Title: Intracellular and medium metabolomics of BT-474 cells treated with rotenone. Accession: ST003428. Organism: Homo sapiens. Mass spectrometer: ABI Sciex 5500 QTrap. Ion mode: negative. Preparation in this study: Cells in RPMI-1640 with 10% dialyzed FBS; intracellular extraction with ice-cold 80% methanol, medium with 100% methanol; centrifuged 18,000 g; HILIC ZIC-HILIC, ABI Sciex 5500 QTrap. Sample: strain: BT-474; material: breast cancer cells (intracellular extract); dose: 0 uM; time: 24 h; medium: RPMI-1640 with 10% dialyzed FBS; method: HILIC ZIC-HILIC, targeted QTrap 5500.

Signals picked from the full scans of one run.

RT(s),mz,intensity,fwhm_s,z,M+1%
477,408.011,9.2e3,5,-,-
477,87.009,8.9e3,24,-,-
480,78.960,2.6e3,11,-,-
480,74.007,1.2e3,14,-,-
488,173.009,4.4e3,16,-,-
491,78.960,1.6e3,18,-,-
503,78.960,5.6e3,13,-,-
504,408.011,1.6e3,7,-,-
513,99.009,2.1e3,7,-,-
518,408.011,6.1e2,8,-,-
526,173.009,7.3e5,17,-,-
527,111.009,7.1e6,22,-,-
529,78.960,4.2e3,9,-,-
532,78.960,5.7e3,5,-,-
538,78.960,3.5e3,5,-,-
543,408.011,4.1e2,9,-,-
547,78.960,1.1e3,7,-,-
566,78.960,1.3e3,2,-,-
768,131.083,2.3e6,18,-,-
770,156.078,1.5e5,17,-,-
